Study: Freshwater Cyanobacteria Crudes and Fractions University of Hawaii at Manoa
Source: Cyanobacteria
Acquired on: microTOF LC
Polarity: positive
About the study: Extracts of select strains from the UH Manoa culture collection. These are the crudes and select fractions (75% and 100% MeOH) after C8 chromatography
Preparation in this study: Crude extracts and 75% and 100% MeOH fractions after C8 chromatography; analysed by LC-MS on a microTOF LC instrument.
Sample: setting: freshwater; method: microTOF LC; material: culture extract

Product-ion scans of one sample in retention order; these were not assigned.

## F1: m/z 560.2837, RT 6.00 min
<peaks>
313.2736/514
321.0468/392
336.1506/364
343.1857/706
344.1494/414
344.6649/450
345.1544/364
349.1834/407
400.7333/357
417.1791/970
425.1713/828
425.6811/999
479.7668/378
558.3175/421
</peaks>

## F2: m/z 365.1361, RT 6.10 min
<peaks>
228.1678/86
244.1025/78
267.0980/67
289.2716/76
292.2498/70
295.0790/97
325.1607/70
328.3116/73
337.1133/73
341.2414/122
359.2681/127
362.2974/184
363.2566/294
365.1320/999
</peaks>

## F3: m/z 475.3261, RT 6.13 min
<peaks>
239.2478/96
257.2494/185
278.1274/85
289.1090/87
313.2735/999
314.2747/237
324.1782/102
331.2533/87
389.2933/89
417.2880/148
418.3011/113
430.4615/111
457.3052/106
473.3165/254
</peaks>

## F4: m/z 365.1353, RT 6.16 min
<peaks>
229.1799/60
250.1852/67
256.3121/58
277.1184/56
291.2372/54
304.1263/94
322.1270/65
341.2338/85
347.1706/54
351.2445/58
359.2581/60
362.2781/177
363.2902/83
365.1371/999
</peaks>

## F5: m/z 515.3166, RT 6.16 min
<peaks>
223.0646/33
237.0827/38
245.0795/34
269.0079/29
313.2762/50
336.1542/30
354.1295/35
380.1454/33
408.3803/31
452.4050/65
457.2822/38
505.7443/43
513.2960/35
515.3160/999
</peaks>

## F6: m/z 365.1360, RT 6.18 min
<peaks>
161.1006/360
193.0725/411
207.0360/480
232.0938/303
247.0856/297
278.0743/316
303.0846/367
303.2302/310
304.1312/557
313.1340/999
322.1358/708
345.1070/297
362.2690/696
363.2743/335
</peaks>

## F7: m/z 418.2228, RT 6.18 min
<peaks>
221.0888/626
235.0847/626
237.0238/516
307.1600/560
325.1731/702
338.1674/692
343.1726/692
344.1721/560
347.1669/582
351.1765/878
368.1737/571
385.1914/999
415.2923/582
415.3716/670
</peaks>

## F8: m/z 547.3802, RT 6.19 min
<peaks>
269.1333/81
291.1502/230
298.1310/95
313.2808/87
338.1557/170
358.1957/103
359.2507/114
449.3250/93
490.3486/110
491.3653/128
529.3557/85
531.3425/139
545.3401/186
547.3764/999
</peaks>

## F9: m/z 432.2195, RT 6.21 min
<peaks>
209.0512/143
223.0733/215
227.0598/668
228.0638/135
232.0782/88
245.0720/999
246.0744/117
263.0837/658
304.1020/499
313.2755/301
338.1696/133
347.1745/514
347.6760/87
432.2181/157
</peaks>

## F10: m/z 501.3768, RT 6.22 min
<peaks>
227.1291/683
245.1387/461
313.2762/999
314.2687/356
337.2040/310
359.6570/222
365.1614/275
367.1676/356
406.3805/327
443.3021/245
469.3700/403
469.7527/228
483.3654/310
484.3600/479
</peaks>

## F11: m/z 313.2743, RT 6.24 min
<peaks>
115.1449/121
149.0270/243
226.9370/75
231.0074/159
235.1140/112
239.2371/173
240.2537/112
249.0070/121
257.2479/224
258.2650/93
293.2595/131
301.1212/107
309.0372/126
313.2753/999
</peaks>

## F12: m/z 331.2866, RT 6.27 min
<peaks>
76.9507/112
203.0473/150
221.2310/120
239.2365/303
253.0738/292
257.2424/161
259.2494/123
271.0895/172
275.2610/127
297.0775/494
306.8001/161
313.2777/999
314.2791/307
315.0749/217
</peaks>

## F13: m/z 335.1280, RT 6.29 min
<peaks>
163.0075/63
200.0249/59
232.0744/91
235.0651/67
237.0925/65
240.2299/57
245.0695/91
283.0498/61
297.0556/59
307.1910/67
314.2812/97
315.2765/63
333.2415/190
335.1256/999
</peaks>

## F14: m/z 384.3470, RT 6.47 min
<peaks>
245.1294/7
278.0105/9
309.2890/11
310.3044/10
313.2650/11
317.1922/8
324.3280/15
325.3321/11
341.2103/8
353.2029/8
364.3212/15
374.1866/7
382.3283/120
384.3468/999
</peaks>

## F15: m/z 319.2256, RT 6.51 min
<peaks>
183.0728/75
209.0679/70
241.2031/66
244.1225/79
251.1036/77
262.9633/57
268.7256/61
277.0830/75
291.0850/50
295.1885/61
303.0933/57
311.0688/52
315.1859/59
319.2249/999
</peaks>

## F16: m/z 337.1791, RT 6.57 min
<peaks>
163.0058/279
181.0236/320
199.0301/552
217.0387/851
218.0558/104
235.0528/209
246.1384/95
247.1495/118
257.1292/95
257.2519/91
291.0730/86
313.2734/370
314.2847/111
335.2175/999
</peaks>

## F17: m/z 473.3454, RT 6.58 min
<peaks>
217.1089/102
239.2350/49
257.2566/59
313.2763/999
314.2762/184
315.2829/48
366.3651/84
392.3839/268
417.2827/62
455.3359/382
456.3375/152
457.3236/56
470.3918/72
471.3188/102
</peaks>

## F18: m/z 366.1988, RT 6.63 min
<peaks>
209.1140/108
211.0674/439
227.0618/96
229.0798/680
231.0928/340
237.1028/104
247.0867/625
248.0888/110
255.1195/100
257.0663/263
275.0841/999
293.0849/108
313.2117/140
331.2142/177
</peaks>

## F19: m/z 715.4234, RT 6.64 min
<peaks>
239.2363/33
265.1474/49
283.1539/77
301.1643/50
313.2737/179
497.3086/91
521.3808/93
539.3914/96
653.4286/64
654.4213/32
669.4177/60
670.4211/42
713.4178/49
715.4221/999
</peaks>

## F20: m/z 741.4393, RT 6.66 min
<peaks>
239.2370/16
313.2768/36
314.2766/26
384.3449/13
387.1957/13
420.7433/14
429.2456/15
485.2008/42
497.3077/142
498.3155/24
501.1657/17
737.4036/16
739.4335/44
741.4398/999
</peaks>

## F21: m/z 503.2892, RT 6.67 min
<peaks>
247.0802/287
287.1176/199
294.1420/380
313.2752/435
314.2724/196
333.1731/293
351.1864/247
369.1944/983
370.2001/229
375.1636/270
387.2036/999
388.2007/365
422.2632/178
475.3255/178
</peaks>

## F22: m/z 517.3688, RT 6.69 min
<peaks>
211.0585/16
281.0918/18
291.1611/17
301.1002/33
349.2689/21
363.2783/17
405.3077/18
416.0493/16
429.7344/16
454.4243/23
459.3082/21
461.3275/31
515.3377/56
517.3701/999
</peaks>

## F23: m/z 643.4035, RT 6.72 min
<peaks>
231.1288/35
305.2120/36
313.2755/106
361.2702/157
362.2722/106
387.1610/49
469.3561/60
473.2824/30
483.3619/35
497.3044/92
498.3132/34
625.4086/33
641.4501/51
643.4020/999
</peaks>

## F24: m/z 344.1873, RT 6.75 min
<peaks>
151.0117/32
195.0368/161
213.0453/414
214.0470/60
217.0372/38
225.0743/42
231.0567/999
232.0530/35
249.0661/284
266.1399/55
313.2741/240
314.2832/67
341.2664/679
342.2706/350
</peaks>

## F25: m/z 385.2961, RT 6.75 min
<peaks>
102.0391/7
155.1136/6
260.0403/6
267.1188/5
285.6941/7
299.1595/7
319.3073/6
324.3423/5
338.3432/5
366.3366/6
382.3315/7
383.3303/8
383.4402/7
385.2953/999
</peaks>

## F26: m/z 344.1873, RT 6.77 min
<peaks>
195.0318/240
213.0435/834
214.0515/101
225.0720/119
231.0544/999
232.0564/138
233.0659/82
249.0672/411
266.1461/70
305.0823/60
313.2758/234
314.2682/60
341.2679/658
342.2722/423
</peaks>

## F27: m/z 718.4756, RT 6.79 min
<peaks>
198.1503/91
226.1452/813
227.1490/163
283.1568/69
300.1819/290
313.2746/999
314.2784/186
318.1916/124
406.2937/97
521.3823/174
538.4085/779
539.4099/260
556.4183/331
557.4225/143
</peaks>

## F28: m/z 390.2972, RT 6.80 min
<peaks>
237.9669/42
241.0843/37
248.9466/42
267.0146/39
270.9245/39
283.1248/44
285.0771/33
297.9879/51
331.2605/102
332.2620/50
365.1663/42
387.2879/143
388.2935/82
390.2975/999
</peaks>

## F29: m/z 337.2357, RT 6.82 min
<peaks>
207.0085/116
223.2074/100
224.1417/108
225.1109/100
243.1374/108
255.0686/112
256.2815/104
265.2468/108
313.1409/112
321.2809/177
326.1667/123
335.1848/247
335.3015/108
337.2339/999
</peaks>

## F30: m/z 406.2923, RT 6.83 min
<peaks>
223.1408/36
259.0898/34
293.1331/47
294.1728/130
295.1079/33
312.3180/46
313.2781/37
317.2867/46
323.1495/49
344.2925/56
403.2818/138
404.2891/37
404.3993/47
406.2915/999
</peaks>

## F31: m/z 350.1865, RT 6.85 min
<peaks>
217.0789/238
222.0756/145
225.0474/430
226.0544/145
231.0655/228
243.0576/999
271.1134/155
273.1045/176
277.2033/145
311.2729/207
313.2788/274
323.1460/176
329.2865/145
348.3252/388
</peaks>

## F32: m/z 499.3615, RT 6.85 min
<peaks>
257.0704/272
261.0795/233
279.0318/222
292.1190/228
305.1100/266
313.2727/455
347.2299/239
367.1735/239
371.2086/222
438.2176/999
445.3408/239
483.3374/294
496.4153/255
497.3645/488
</peaks>

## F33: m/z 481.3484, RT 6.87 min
<peaks>
141.0393/98
264.1165/158
279.1037/104
288.1451/118
325.1829/118
331.2677/104
353.2231/169
355.2368/118
389.3105/115
437.3553/113
477.3145/132
478.3304/653
479.3344/999
481.3501/560
</peaks>

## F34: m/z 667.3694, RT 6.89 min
<peaks>
307.1768/9
313.2794/24
335.1732/8
361.2666/13
379.1938/8
425.2112/16
476.2825/9
477.3851/9
493.2677/12
497.3126/10
663.4499/32
664.4615/61
665.4468/18
667.3674/999
</peaks>

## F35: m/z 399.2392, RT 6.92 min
<peaks>
176.0806/59
250.0642/59
269.1542/56
286.1468/83
291.1637/348
292.1767/83
293.0568/120
309.1751/999
310.1746/212
311.1804/78
327.1834/434
337.1951/76
380.3481/173
381.2238/173
</peaks>

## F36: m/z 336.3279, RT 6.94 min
<peaks>
217.0736/98
221.1955/68
237.2192/122
240.2332/83
251.2381/71
263.2417/98
275.2725/115
277.2678/130
294.3141/140
301.2928/615
302.2923/331
319.3033/999
320.3046/194
336.3262/247
</peaks>

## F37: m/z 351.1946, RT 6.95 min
<peaks>
153.0269/107
171.0352/63
189.0468/98
191.0384/69
209.0516/360
210.0514/56
227.0607/563
228.0629/108
232.0760/71
245.0723/999
246.0737/106
263.0808/625
313.2723/155
319.1002/54
</peaks>

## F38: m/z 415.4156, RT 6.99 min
<peaks>
244.1523/507
251.0607/477
260.0711/537
292.0864/403
313.1635/507
319.2048/403
323.1002/462
327.1921/403
331.2922/403
352.3205/447
357.3155/596
359.2581/850
385.1914/537
401.3090/999
</peaks>

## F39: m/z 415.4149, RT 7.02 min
<peaks>
151.0756/697
217.0601/622
287.1505/678
305.8629/641
313.1010/584
314.1230/999
319.6605/603
325.1429/678
340.1278/678
343.1795/980
360.0560/603
368.3647/716
394.3277/660
396.3557/697
</peaks>

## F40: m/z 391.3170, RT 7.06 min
<peaks>
229.1220/30
229.9332/32
247.9318/33
248.1073/33
264.1371/33
301.7963/36
309.1927/33
327.2012/44
333.2765/766
334.2847/205
347.2180/37
352.1649/43
389.3032/356
391.3149/999
</peaks>

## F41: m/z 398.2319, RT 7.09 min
<peaks>
231.0849/58
272.1301/97
284.2057/64
307.1627/241
308.1646/45
308.7011/55
309.2388/55
325.1699/506
326.1726/154
327.1840/45
343.1788/999
344.1855/115
380.3528/122
381.3569/46
</peaks>

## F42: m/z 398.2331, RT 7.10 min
<peaks>
263.1214/82
291.1633/49
307.1616/190
308.1647/53
309.1767/148
310.1812/49
325.1695/676
326.1768/123
327.1743/64
342.1044/51
343.1781/999
344.1795/206
380.3515/78
381.3566/65
</peaks>

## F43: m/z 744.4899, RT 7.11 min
<peaks>
224.1667/786
252.1624/920
270.1715/263
313.2746/877
314.2774/249
326.1984/415
344.2085/328
551.4273/999
552.4304/519
564.4254/933
565.4265/509
582.4348/623
583.4401/348
741.4587/285
</peaks>

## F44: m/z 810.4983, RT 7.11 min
<peaks>
313.2748/235
336.1786/180
420.7302/30
429.2516/46
430.2557/44
497.3101/45
511.2894/32
554.2596/68
563.4611/67
618.4765/75
633.4382/36
807.5114/78
808.4971/102
810.4991/999
</peaks>

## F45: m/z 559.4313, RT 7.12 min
<peaks>
219.0462/210
233.1924/161
239.2173/161
289.1060/331
295.0790/185
313.2803/205
325.1722/205
329.1114/166
331.2000/185
429.3413/234
442.7417/175
471.3982/190
501.3680/234
557.3250/999
</peaks>

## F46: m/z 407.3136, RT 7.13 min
<peaks>
203.1018/103
216.0751/84
257.1190/101
332.2852/101
333.2693/98
343.1322/106
349.1768/90
349.3022/152
355.3781/95
373.1423/87
397.0667/87
404.3220/98
405.3036/144
407.3135/999
</peaks>

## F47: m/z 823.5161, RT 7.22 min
<peaks>
313.2737/138
314.2747/39
349.1968/45
374.3008/40
475.3294/50
497.3053/132
498.3159/47
511.2858/29
567.2816/38
569.3004/37
819.4821/139
820.4924/123
821.5063/224
823.5204/999
</peaks>

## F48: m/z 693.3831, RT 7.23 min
<peaks>
184.0784/32
253.1481/23
313.2713/65
314.2779/37
363.0741/24
374.2995/34
375.3034/25
381.1908/26
511.3902/30
521.3850/37
689.4643/27
690.4805/35
691.4764/83
693.3815/999
</peaks>

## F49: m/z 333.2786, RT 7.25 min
<peaks>
187.0617/151
221.0793/222
222.0471/309
226.0352/182
240.2679/420
241.2653/428
258.1933/190
273.2061/222
277.1184/206
304.1374/159
305.0941/159
313.0281/182
331.2452/365
333.2802/999
</peaks>

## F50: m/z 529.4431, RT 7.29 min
<peaks>
229.1510/377
246.1984/388
253.1446/766
271.0921/511
271.1663/444
305.2500/555
313.2707/466
471.3425/511
473.3435/511
475.3155/611
482.5353/388
509.3942/455
526.4398/999
527.3282/600
</peaks>

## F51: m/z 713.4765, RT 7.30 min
<peaks>
293.1673/17
313.2754/79
334.2052/18
389.3003/17
397.2252/15
455.1901/21
497.3063/46
539.3156/23
669.4551/259
670.4553/113
671.4620/28
710.4248/30
711.4288/382
713.4772/999
</peaks>

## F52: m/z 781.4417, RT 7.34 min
<peaks>
306.1663/79
313.2736/308
314.2795/53
349.2363/68
467.3715/53
497.3036/53
509.2587/65
585.4556/61
599.4330/85
603.4564/49
777.4777/200
778.4802/284
779.4825/284
781.4451/999
</peaks>

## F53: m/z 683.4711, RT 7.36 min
<peaks>
215.0530/19
313.2761/31
427.2444/16
505.3564/18
579.4183/49
580.4247/15
623.4459/126
624.4509/59
625.4542/12
639.4404/70
640.4501/23
641.4467/12
681.4291/47
683.4710/999
</peaks>

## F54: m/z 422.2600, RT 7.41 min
<peaks>
229.0772/134
247.0855/205
251.0973/158
269.1087/250
285.1340/162
287.1147/192
313.2750/309
333.1751/234
351.1839/489
352.1907/118
369.1940/999
370.1983/146
387.2049/727
388.2068/191
</peaks>

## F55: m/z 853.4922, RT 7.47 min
<peaks>
267.1183/81
313.2705/99
314.2783/30
379.1754/40
485.1955/62
497.3076/171
498.3106/56
499.3021/28
679.4377/69
741.4380/708
742.4442/266
743.4401/65
851.5049/71
853.4921/999
</peaks>

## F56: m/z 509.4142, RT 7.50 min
<peaks>
170.0838/26
337.2610/25
371.2085/23
391.3236/21
392.3143/36
405.3192/27
406.3287/33
407.2919/24
426.2630/31
446.3494/37
465.3924/71
506.3774/52
507.3736/49
509.4157/999
</peaks>

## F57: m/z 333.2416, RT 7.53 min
<peaks>
188.9232/41
215.0643/37
229.1124/69
234.1181/35
240.2692/82
252.1248/50
276.2595/80
285.0910/43
289.1414/48
309.1716/56
314.2380/48
317.1694/41
331.2170/37
333.2381/999
</peaks>

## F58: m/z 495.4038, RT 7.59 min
<peaks>
211.1005/174
243.1610/254
255.0913/330
259.0880/195
313.2766/999
314.2795/258
357.1709/165
361.3029/360
375.3214/203
433.3651/351
435.3627/250
437.4207/186
475.3298/182
493.3764/186
</peaks>

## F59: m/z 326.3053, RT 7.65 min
<peaks>
161.0763/35
182.1339/58
197.0966/39
203.8109/46
231.8996/48
258.0294/42
259.1159/33
265.1741/56
267.1709/35
268.3078/66
285.2740/48
286.3085/81
303.1487/69
326.3021/999
</peaks>

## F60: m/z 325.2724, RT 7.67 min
<peaks>
179.1184/62
213.0499/147
239.0694/81
240.9952/81
241.1140/48
254.0312/81
290.1286/100
292.1626/119
293.1003/105
301.0879/62
312.2053/119
323.1830/143
325.2735/999
</peaks>
